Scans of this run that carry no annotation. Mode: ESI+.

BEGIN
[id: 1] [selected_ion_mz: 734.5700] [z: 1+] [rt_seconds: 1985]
m/z                   relative abundance
-------------------------------------------
716.6053              100
184.0276              77
496.3782              15
549.5258              9
185.0367              4
593.4984              3
673.6194              3
717.5432              3
END

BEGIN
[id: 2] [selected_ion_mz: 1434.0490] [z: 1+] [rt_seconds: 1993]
m/z                   relative abundance
-------------------------------------------
730.5865              100
704.5699              96
744.5843              14
718.5889              11
1375.1290             6
913.6779              6
887.7201              4
END

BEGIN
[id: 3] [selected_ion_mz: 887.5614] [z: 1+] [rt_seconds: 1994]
m/z                   relative abundance
-------------------------------------------
283.0184              100
184.0730              30
605.5517              17
341.3055              7
265.0107              5
627.5300              4
343.2606              4
287.2360              4
95.0856               3
203.0533              3
265.2544              3
269.2226              3
425.7332              3
437.2908              2
243.1709              2
296.8282              2
319.2033              2
388.4008              2
END

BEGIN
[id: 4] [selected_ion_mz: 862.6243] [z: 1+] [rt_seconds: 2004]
m/z                   relative abundance
-------------------------------------------
184.0729              100
207.9978              35
236.0292              18
264.2674              15
543.4395              11
182.1893              8
146.9813              8
814.6484              6
241.1351              6
751.2111              6
94.8729               6
294.2166              6
444.8972              6
718.8644              6
474.2521              6
269.9288              5
300.8189              5
382.0932              5
682.8541              5
682.8943              4
END

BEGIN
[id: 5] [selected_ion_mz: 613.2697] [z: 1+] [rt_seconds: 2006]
m/z                   relative abundance
-------------------------------------------
596.1956              100
239.1654              51
339.9980              20
END

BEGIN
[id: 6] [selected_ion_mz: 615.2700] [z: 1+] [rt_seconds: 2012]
m/z                   relative abundance
-------------------------------------------
598.2542              100
239.1774              28
597.5225              19
241.2263              13
341.2343              13
240.2355              10
339.8701              8
559.4639              7
342.0316              7
327.3605              6
607.0082              4
558.4688              3
579.4723              2
475.3815              2
580.4309              2
END

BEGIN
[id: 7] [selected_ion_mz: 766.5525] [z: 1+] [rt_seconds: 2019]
m/z                   relative abundance
-------------------------------------------
184.0125              100
625.5506              86
679.4897              63
748.5473              23
403.2820              16
749.5936              10
375.2702              9
581.6556              6
185.0134              6
364.2363              6
495.5392              6
583.3656              6
623.4920              5
707.4512              5
706.5862              4
377.2236              4
406.3527              3
624.5540              3
668.5629              3
523.5753              3
626.4752              2
730.5399              2
392.3588              2
390.3311              2
341.3330              2
END

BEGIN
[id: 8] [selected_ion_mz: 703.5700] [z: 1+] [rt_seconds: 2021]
m/z                   relative abundance
-------------------------------------------
184.0356              100
185.0266              26
685.6435              18
186.0430              8
444.6780              2
694.0069              2
END

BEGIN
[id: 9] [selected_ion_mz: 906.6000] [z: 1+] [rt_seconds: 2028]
m/z                   relative abundance
-------------------------------------------
646.5881              100
888.8579              79
721.8001              25
889.8341              25
847.6897              22
283.0998              17
696.6245              17
618.7376              16
808.5428              15
904.5370              14
645.6963              14
607.5754              14
846.7917              14
862.7431              12
860.5299              12
770.6297              11
661.7192              11
819.6347              10
765.7194              10
439.3356              9
606.6003              9
622.4120              9
604.6512              9
429.1254              9
891.1686              9
299.2892              9
517.6215              9
664.6017              8
END

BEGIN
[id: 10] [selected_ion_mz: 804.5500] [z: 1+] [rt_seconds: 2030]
m/z                   relative abundance
-------------------------------------------
605.5773              100
184.0122              73
619.5959              30
744.5156              10
745.4971              6
786.6302              5
END

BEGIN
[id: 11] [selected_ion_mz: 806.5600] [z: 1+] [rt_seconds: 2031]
m/z                   relative abundance
-------------------------------------------
184.0257              100
607.6127              22
621.6092              11
184.9609              8
665.5729              8
788.6395              7
606.6133              5
605.6149              2
END

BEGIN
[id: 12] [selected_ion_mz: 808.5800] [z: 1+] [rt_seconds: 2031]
m/z                   relative abundance
-------------------------------------------
184.0403              100
790.6384              51
650.5205              21
482.4170              13
649.5256              11
667.6696              7
537.4172              7
621.5623              6
185.0220              6
666.5358              4
623.6372              4
648.4941              3
678.6023              2
549.6074              2
749.6016              2
791.6720              2
END

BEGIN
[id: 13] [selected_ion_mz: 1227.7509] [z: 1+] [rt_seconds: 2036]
m/z                   relative abundance
-------------------------------------------
1209.8265             100
1024.8033             36
1006.7888             31
844.7469              27
900.6721              22
520.5852              20
862.7366              18
1164.8722             18
1098.7714             17
1154.8757             16
1065.7299             16
899.7832              15
1192.7823             14
752.5892              10
1210.7129             10
1008.6308             9
1007.6771             8
1108.9987             8
1024.0714             8
986.5626              8
753.7736              8
741.7091              7
912.7339              7
914.9135              6
502.6100              6
990.7075              6
968.6277              6
784.3677              5
END

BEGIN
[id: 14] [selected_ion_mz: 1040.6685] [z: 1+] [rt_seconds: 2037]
m/z                   relative abundance
-------------------------------------------
1022.7156             100
536.5333              19
860.7103              6
1023.8431             5
518.5828              4
734.9802              3
878.8472              3
1033.3593             3
554.5707              2
855.5714              2
END

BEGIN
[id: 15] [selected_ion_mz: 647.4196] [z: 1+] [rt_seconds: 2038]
m/z                   relative abundance
-------------------------------------------
535.2965              100
591.3592              94
647.4222              40
479.2342              23
423.1711              3
END

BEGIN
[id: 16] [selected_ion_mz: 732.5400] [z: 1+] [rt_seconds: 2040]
m/z                   relative abundance
-------------------------------------------
184.0206              100
185.0099              27
185.9950              11
END

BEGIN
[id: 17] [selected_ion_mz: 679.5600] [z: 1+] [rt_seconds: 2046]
m/z                   relative abundance
-------------------------------------------
661.4881              100
184.0268              98
623.4130              68
185.0292              28
605.4371              9
186.0370              8
567.3546              8
607.4423              7
595.4322              4
624.0307              2
END

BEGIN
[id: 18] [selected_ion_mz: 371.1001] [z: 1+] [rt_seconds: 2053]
m/z                   relative abundance
-------------------------------------------
285.0090              100
355.0692              41
91.0573               14
268.9779              8
314.1869              6
299.0612              5
266.9978              5
281.0504              3
149.0446              3
339.0381              2
315.1888              2
311.2933              2
END

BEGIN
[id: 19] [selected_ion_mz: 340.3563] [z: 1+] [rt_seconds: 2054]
m/z                   relative abundance
-------------------------------------------
340.3599              100
322.3023              34
265.2238              22
304.3755              14
247.2260              11
284.1627              9
323.3238              8
266.2365              8
135.0676              7
95.0881               6
149.1357              5
81.1062               5
121.0822              4
321.3171              4
283.2033              4
97.0896               4
163.0912              4
248.2235              3
305.3807              3
325.0584              3
123.0833              3
165.2089              2
125.0806              2
177.1109              2
151.0913              2
269.2277              2
139.1323              2
303.3484              2
END

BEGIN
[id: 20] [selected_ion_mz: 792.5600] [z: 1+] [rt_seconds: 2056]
m/z                   relative abundance
-------------------------------------------
607.5570              100
606.6081              20
183.9852              19
605.5749              14
774.6138              5
608.1667              5
651.5692              4
END

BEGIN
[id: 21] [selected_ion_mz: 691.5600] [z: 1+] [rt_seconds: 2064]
m/z                   relative abundance
-------------------------------------------
184.0731              100
185.0768              30
186.0776              12
124.9997              4
END

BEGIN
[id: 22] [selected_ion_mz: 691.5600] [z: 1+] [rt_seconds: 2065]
m/z                   relative abundance
-------------------------------------------
184.0489              100
185.0197              37
673.6279              21
186.0503              16
550.5930              3
END

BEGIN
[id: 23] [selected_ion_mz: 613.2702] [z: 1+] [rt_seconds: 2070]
m/z                   relative abundance
-------------------------------------------
596.1888              100
239.1834              45
340.0009              18
557.4641              10
327.2462              6
594.4579              3
596.9212              2
END

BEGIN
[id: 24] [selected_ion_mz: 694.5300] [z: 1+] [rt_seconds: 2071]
m/z                   relative abundance
-------------------------------------------
184.0730              100
185.0766              27
186.0773              13
END

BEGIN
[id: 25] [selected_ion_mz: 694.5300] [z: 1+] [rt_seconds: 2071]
m/z                   relative abundance
-------------------------------------------
184.0162              100
184.9885              33
186.0013              15
336.1894              12
638.3985              6
676.5354              6
359.2297              5
337.3000              5
570.4916              5
END

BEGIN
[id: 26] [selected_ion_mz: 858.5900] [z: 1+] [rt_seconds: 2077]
m/z                   relative abundance
-------------------------------------------
184.0119              100
184.9804              21
673.5687              19
282.9785              12
771.5613              12
840.6398              8
841.6914              4
651.6339              4
674.5879              4
659.7075              4
599.6124              4
577.5641              3
186.0535              3
799.6774              3
571.4839              3
822.4160              2
770.6335              2
598.6818              2
END

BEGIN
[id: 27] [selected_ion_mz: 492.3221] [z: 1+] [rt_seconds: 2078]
m/z                   relative abundance
-------------------------------------------
474.4278              100
435.3377              80
436.3397              45
380.1693              24
288.2892              22
184.0724              20
264.2692              19
270.2782              13
205.1578              12
244.2638              12
95.0860               11
205.1220              11
323.1073              10
436.2318              10
236.2347              9
254.2816              8
124.9998              7
418.2255              7
324.1044              7
241.7459              6
377.4470              6
357.1296              6
226.2546              6
418.3508              5
453.1335              5
134.8296              5
256.1238              5
254.2455              5
END

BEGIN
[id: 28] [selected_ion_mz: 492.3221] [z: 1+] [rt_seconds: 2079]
m/z                   relative abundance
-------------------------------------------
475.3297              100
474.4790              46
436.2847              34
435.3454              19
473.5182              8
288.3095              4
418.3083              3
419.2761              2
437.3057              2
264.2755              2
380.2268              2
270.3258              2
END

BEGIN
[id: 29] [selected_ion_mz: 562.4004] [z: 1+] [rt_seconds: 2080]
m/z                   relative abundance
-------------------------------------------
298.2581              100
544.5054              62
280.2550              42
263.2795              17
291.2291              15
545.3816              12
506.3130              11
245.1702              8
526.4524              7
288.3036              5
302.9701              5
270.2013              5
532.2938              5
279.3272              4
241.2064              4
341.3840              4
408.4163              4
527.3608              3
151.1702              3
421.3876              3
518.4246              3
466.7959              3
272.2816              3
492.4305              3
165.1449              3
183.9607              3
489.8255              2
475.2716              2
END

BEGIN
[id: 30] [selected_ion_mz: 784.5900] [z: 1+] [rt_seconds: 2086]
m/z                   relative abundance
-------------------------------------------
184.0389              100
643.5897              47
766.6411              24
723.5566              13
725.5444              7
599.5467              5
482.4126              5
625.5682              4
184.9862              4
341.2833              4
741.5870              4
767.5174              3
464.4233              3
310.3030              2
END

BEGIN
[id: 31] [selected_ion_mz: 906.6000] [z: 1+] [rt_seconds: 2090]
m/z                   relative abundance
-------------------------------------------
646.5381              100
847.5735              80
888.7656              42
889.7089              27
283.1117              25
607.7789              22
605.7144              19
184.1310              17
896.0325              14
645.8580              13
604.4760              13
633.8442              13
859.9840              12
606.9236              11
808.7297              10
536.3394              10
603.7478              10
527.7816              9
515.3400              9
765.4929              9
752.5681              9
723.5380              9
721.4634              9
367.2629              8
759.6551              8
324.1430              8
602.5255              8
846.6097              8
END

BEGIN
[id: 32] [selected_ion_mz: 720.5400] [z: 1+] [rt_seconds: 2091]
m/z                   relative abundance
-------------------------------------------
184.0113              100
185.0052              22
362.2326              17
186.0175              8
702.5425              8
359.2448              5
596.6004              2
END

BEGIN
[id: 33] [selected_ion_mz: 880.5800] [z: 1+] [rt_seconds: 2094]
m/z                   relative abundance
-------------------------------------------
184.0467              100
862.6813              87
556.6495              50
821.5801              35
579.6613              33
607.7235              26
606.6567              21
793.6229              21
695.6363              19
580.5787              19
681.7347              14
578.6386              13
605.5964              12
697.6782              12
621.6863              11
581.6985              11
820.6644              10
538.6752              8
863.8415              8
718.5062              7
577.6522              7
782.6364              5
283.1683              5
806.7242              5
760.6887              4
536.5366              4
795.7441              4
598.4301              4
END

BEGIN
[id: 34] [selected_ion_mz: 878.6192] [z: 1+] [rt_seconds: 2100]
m/z                   relative abundance
-------------------------------------------
860.6746              100
579.5708              39
577.6169              38
819.6005              34
605.5850              32
536.6362              24
861.7267              12
695.5934              7
578.5842              6
554.5077              6
698.4520              5
693.6448              4
518.5607              4
551.5703              4
607.5839              3
604.6337              3
742.5797              3
580.2742              3
END

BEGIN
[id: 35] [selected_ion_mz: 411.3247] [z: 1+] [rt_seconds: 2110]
m/z                   relative abundance
-------------------------------------------
396.2966              100
355.2590              99
340.2352              95
327.0751              46
329.2346              32
109.1015              29
328.2328              27
354.2543              25
380.8936              19
206.2132              17
265.2038              17
305.1638              17
153.8283              17
91.9838               17
275.0187              16
318.0356              15
END

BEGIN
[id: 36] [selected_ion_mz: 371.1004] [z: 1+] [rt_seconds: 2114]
m/z                   relative abundance
-------------------------------------------
285.0090              100
355.0692              38
91.0573               15
268.9784              7
299.0600              6
266.9980              4
149.0443              4
281.0497              3
167.0545              2
END

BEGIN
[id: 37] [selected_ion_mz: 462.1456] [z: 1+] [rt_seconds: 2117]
m/z                   relative abundance
-------------------------------------------
359.0272              100
341.0159              31
437.9641              16
206.1322              16
365.8275              16
374.3814              15
165.8260              15
276.7783              14
244.8366              13
282.3255              13
END

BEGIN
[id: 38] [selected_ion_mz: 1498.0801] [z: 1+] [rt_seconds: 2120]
m/z                   relative abundance
-------------------------------------------
780.6117              100
718.5883              80
794.6860              13
732.6056              11
806.6587              6
1439.2249             6
963.7358              5
901.7288              4
692.5944              4
END

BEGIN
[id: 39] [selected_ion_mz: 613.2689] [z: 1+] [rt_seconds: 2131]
m/z                   relative abundance
-------------------------------------------
596.2621              100
557.3636              89
239.1713              60
595.6202              31
339.9461              18
327.2471              16
501.3128              11
556.3508              9
594.4045              5
597.0759              3
269.1889              2
558.2474              2
539.4208              2
END

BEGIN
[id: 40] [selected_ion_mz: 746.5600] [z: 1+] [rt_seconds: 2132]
m/z                   relative abundance
-------------------------------------------
184.0244              100
184.9988              22
388.2443              11
186.0220              8
728.4869              4
386.2902              4
359.2524              3
END

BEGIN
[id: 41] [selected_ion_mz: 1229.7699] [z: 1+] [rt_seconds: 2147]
m/z                   relative abundance
-------------------------------------------
540.6039              100
864.7047              90
1026.7061             75
1067.8503             59
522.6255              28
702.7034              23
1212.0099             21
743.7771              12
366.1655              10
655.4711              10
1067.1838             10
1156.7045             9
464.4374              9
1213.0110             9
1082.7719             9
988.7791              9
690.3256              8
1206.1412             7
754.6578              7
1095.1218             7
905.6208              7
284.3002              6
744.3899              6
499.4487              6
497.5873              6
474.3558              6
504.4511              6
703.4243              5
END

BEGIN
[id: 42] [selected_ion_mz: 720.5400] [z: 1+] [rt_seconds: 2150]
m/z                   relative abundance
-------------------------------------------
184.0257              100
336.2230              86
385.2755              42
185.0408              30
702.5318              18
186.0453              12
362.2349              11
364.2541              6
238.2046              4
579.5325              4
359.2270              3
357.2211              3
END

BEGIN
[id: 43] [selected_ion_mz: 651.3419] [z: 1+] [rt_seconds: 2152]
m/z                   relative abundance
-------------------------------------------
595.3590              100
634.2154              61
295.2279              52
321.9811              25
539.2851              9
341.2198              6
277.2144              6
183.9931              5
193.0344              4
594.5300              4
596.0223              4
459.3359              4
403.2396              3
632.5690              2
END

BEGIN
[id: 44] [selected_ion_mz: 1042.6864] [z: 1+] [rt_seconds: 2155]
m/z                   relative abundance
-------------------------------------------
556.5645              100
880.7457              28
538.6141              21
718.6555              18
1024.8020             9
880.0354              5
892.0528              3
791.4511              2
END

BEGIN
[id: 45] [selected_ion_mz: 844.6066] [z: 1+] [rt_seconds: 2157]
m/z                   relative abundance
-------------------------------------------
659.6284              100
520.5422              13
502.5217              12
264.2392              10
682.6102              9
660.3159              3
504.5977              2
END

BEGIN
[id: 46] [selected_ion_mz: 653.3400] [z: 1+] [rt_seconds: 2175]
m/z                   relative abundance
-------------------------------------------
636.3572              100
295.2504              73
635.7096              34
323.9920              33
297.2724              28
296.3146              24
597.4895              20
321.9887              15
634.7590              14
323.0340              11
596.3967              9
341.3166              9
277.2675              8
369.2790              6
367.4126              3
637.0038              3
541.4599              3
193.1376              2
529.5376              2
143.1133              2
END

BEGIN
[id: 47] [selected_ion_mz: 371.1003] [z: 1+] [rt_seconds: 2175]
m/z                   relative abundance
-------------------------------------------
285.0091              100
355.0692              40
314.1871              28
91.0573               17
315.1904              13
268.9782              7
355.2259              6
299.0605              5
266.9984              4
356.2299              3
281.0506              3
149.0446              3
299.1625              2
END

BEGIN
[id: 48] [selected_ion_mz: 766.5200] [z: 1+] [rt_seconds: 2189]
m/z                   relative abundance
-------------------------------------------
625.5319              100
624.6064              14
184.0168              13
707.4921              12
623.5195              10
626.1688              4
583.5173              2
END

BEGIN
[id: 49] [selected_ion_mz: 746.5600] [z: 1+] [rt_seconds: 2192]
m/z                   relative abundance
-------------------------------------------
184.0213              100
362.2397              61
185.0147              26
388.2830              23
385.2697              22
728.5568              15
186.0145              9
605.5653              7
359.2529              6
386.2338              4
390.2175              2
END

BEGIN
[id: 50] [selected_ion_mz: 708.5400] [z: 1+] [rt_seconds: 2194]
m/z                   relative abundance
-------------------------------------------
184.0731              100
185.0767              25
186.0774              12
END

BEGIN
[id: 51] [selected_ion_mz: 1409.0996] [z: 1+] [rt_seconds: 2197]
m/z                   relative abundance
-------------------------------------------
889.6484              100
706.6022              79
703.6254              69
720.6279              10
705.6826              7
704.6641              6
888.7067              5
717.6365              4
685.6399              3
887.7488              3
886.7816              2
END

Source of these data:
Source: Homo sapiens
Instrument: LTQ Orbitrap Velos
Preparation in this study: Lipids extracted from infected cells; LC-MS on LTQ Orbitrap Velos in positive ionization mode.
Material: cells
Method: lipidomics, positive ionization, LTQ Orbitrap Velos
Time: 60 h post-infection
Strain: 2B4
Dose: MOI 5
Treatment: mock infection
Dataset: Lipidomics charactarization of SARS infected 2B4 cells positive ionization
